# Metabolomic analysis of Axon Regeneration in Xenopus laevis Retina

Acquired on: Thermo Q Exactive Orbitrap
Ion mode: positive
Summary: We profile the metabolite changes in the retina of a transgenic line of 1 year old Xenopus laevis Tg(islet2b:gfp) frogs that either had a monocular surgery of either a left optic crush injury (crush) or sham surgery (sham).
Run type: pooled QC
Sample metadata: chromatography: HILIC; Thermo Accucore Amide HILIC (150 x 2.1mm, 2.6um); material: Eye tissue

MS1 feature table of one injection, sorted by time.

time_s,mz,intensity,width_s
224,548.3590,3.7e4,8
224,309.2452,3.4e4,11
226,454.2909,1.8e5,31
226,83.0526,1.7e5,10
226,144.1378,1.6e5,54
226,83.0685,1.2e5,17
226,525.3621,1.2e5,29
226,83.0408,1.1e5,13
226,509.3414,1.0e5,35
226,572.3689,7.4e4,24
226,95.0686,6.0e4,22
226,909.5428,5.3e4,26
226,173.1279,5.0e4,17
226,596.3685,4.6e4,15
226,144.1014,4.6e4,19
226,536.3692,3.2e4,8
227,146.1170,3.5e5,5
227,83.0810,1.5e5,13
227,83.0858,1.3e5,32
227,566.3216,9.1e4,25
227,550.3844,7.2e4,20
227,510.3534,5.6e4,25
227,499.3463,5.6e4,33
227,372.2576,5.6e4,8
227,494.3031,5.2e4,12
227,345.2299,4.2e4,11
227,991.6671,3.7e4,9
227,567.9771,3.4e4,15
228,184.0699,1.4e5,22
228,616.3221,5.7e4,17
229,482.3221,1.8e5,32
229,546.3435,1.7e5,25
229,548.3690,1.3e5,27
229,989.6520,8.3e4,12
229,493.3100,6.4e4,30
229,506.3221,5.9e4,30
229,185.0760,5.0e4,14
229,987.6355,3.5e4,6
230,164.0912,2.1e5,49
230,516.3061,1.2e5,30
230,568.3676,1.1e5,29
230,590.3194,9.8e4,33
230,167.0632,5.9e4,26
230,304.2469,5.7e4,61
230,212.1637,4.1e4,7
232,496.3297,4.1e5,26
232,508.3377,3.8e5,33
232,568.3556,2.5e5,15
232,101.1092,5.0e4,34
233,469.3099,1.1e5,24
233,496.3558,7.8e4,8
233,396.1766,7.3e4,40
233,336.3095,6.0e4,65
233,170.1533,4.8e4,31
234,100.0870,2.6e5,8
234,100.0394,2.3e5,109
234,136.0613,6.6e4,73
234,176.0911,4.8e4,49
234,112.0505,3.6e4,7
235,103.0948,1.4e5,59
235,108.0682,9.6e4,110
235,103.1248,8.9e4,26
235,85.0673,8.4e4,25
235,258.2781,4.9e4,18
236,518.3221,3.7e5,27
236,492.3064,2.3e5,31
236,193.0826,1.5e5,14
236,94.0528,1.2e5,104
236,380.1453,1.1e5,33
236,522.3735,1.1e5,25
236,463.2265,1.0e5,39
236,169.0826,1.0e5,20
236,423.1954,8.6e4,42
236,568.3776,6.2e4,24
236,466.2909,6.2e4,27
236,836.5396,5.7e4,26
237,382.1609,3.4e5,25
237,143.1174,2.4e5,29
237,197.1138,2.2e5,19
237,148.0963,1.5e5,110
237,153.0532,1.3e5,20
237,159.1122,1.2e5,27
237,362.2521,1.1e5,20
237,436.2077,8.5e4,36
237,251.1605,8.5e4,22
237,584.3323,8.1e4,12
237,86.0240,8.0e4,107
237,95.0686,6.8e4,29
237,128.0815,5.1e4,29
237,152.0594,4.7e4,8
237,152.1276,4.6e4,12
238,204.1851,6.5e4,8
238,170.1169,5.3e4,55
238,164.1065,5.1e4,12
240,500.2387,1.3e5,36
240,127.0863,1.1e5,47
240,460.2075,1.1e5,35
240,315.2629,9.8e4,16
240,503.2578,9.8e4,38
240,340.1143,7.7e4,33
240,476.2389,6.9e4,40
240,345.3098,6.9e4,35
240,440.2389,6.5e4,31
240,414.1506,6.0e4,17
240,346.3089,4.5e4,12
241,145.0967,3.5e4,10
242,83.0564,2.7e5,15
242,67.0296,1.4e5,108
242,110.0600,5.6e4,78
243,83.0679,1.1e5,9
243,178.1431,8.6e4,21
243,166.1221,6.8e4,62
243,165.1381,6.8e4,34
243,226.1276,6.5e4,64
243,168.1013,5.7e4,31
243,180.1740,5.5e4,36
243,203.1766,4.9e4,6
243,353.1440,4.7e4,14
243,300.0830,4.6e4,12
245,422.1920,4.1e5,31
245,502.2544,3.9e5,36
245,462.2232,3.9e5,32
245,580.4062,3.8e5,10
245,322.2396,2.7e5,16
245,182.1282,2.7e5,24
245,412.2078,2.7e5,31
245,554.3908,2.6e5,15
245,552.3748,2.6e5,12
245,170.1282,2.2e5,28
245,318.2909,2.0e5,16
245,388.2524,2.0e5,29
245,160.1326,2.0e5,26
245,167.1173,1.8e5,28
245,158.1170,1.6e5,37
245,333.3330,1.4e5,30
245,317.2785,1.2e5,18
245,172.1689,1.2e5,25
245,620.4346,1.1e5,17
245,153.1380,1.1e5,35
245,195.0982,1.0e5,21
245,206.1743,9.7e4,18
245,532.3822,9.1e4,38
245,600.3752,9.0e4,9
245,172.1326,8.3e4,50
245,152.1065,8.3e4,57
245,602.3905,8.2e4,16
245,184.1438,7.6e4,34
245,584.3434,7.6e4,12
245,255.1621,7.3e4,31
245,135.1138,6.3e4,28
245,516.2702,5.8e4,27
245,177.1380,5.8e4,22
245,473.2628,5.7e4,25
245,197.1641,5.5e4,25
245,200.1647,5.5e4,13
245,309.2453,4.7e4,43
246,572.2963,1.5e5,22
246,297.2120,6.2e4,9
247,102.1267,3.6e5,6
247,95.0597,3.4e5,6
247,90.0552,8.0e4,82
247,89.0978,7.8e4,32
247,76.0761,7.7e4,89
249,98.0431,1.5e5,107
249,86.0603,6.4e4,44
249,413.2112,6.0e4,28
251,146.1170,3.5e5,5
251,296.2087,3.5e5,16
251,572.2863,3.4e5,20
251,115.0865,3.2e5,22
251,85.0763,2.3e5,10
251,342.1298,1.9e5,33
251,99.0918,1.8e5,25
251,130.1223,1.6e5,37
251,224.1749,1.6e5,20
251,176.1387,1.3e5,12
251,298.2057,1.2e5,16
251,202.1744,1.2e5,25
251,296.1309,9.7e4,19
251,212.1516,9.0e4,5
251,140.0944,8.4e4,16
251,708.4863,7.2e4,19
251,204.1862,6.6e4,10
251,158.1283,6.1e4,21
251,544.2649,6.0e4,17
251,173.1279,5.9e4,30
251,546.2806,5.8e4,20
251,573.2991,5.3e4,11
252,615.3380,7.0e4,19
252,176.1275,5.5e4,39
252,128.1179,4.9e4,22
254,427.2441,1.9e5,16
254,139.0691,9.9e4,95
254,592.2623,7.0e4,19
254,73.0765,5.5e4,12
254,102.1304,3.9e4,12
255,89.0793,2.0e5,30
255,384.7705,1.4e5,9
255,136.0753,6.9e4,64
255,628.3332,6.1e4,15
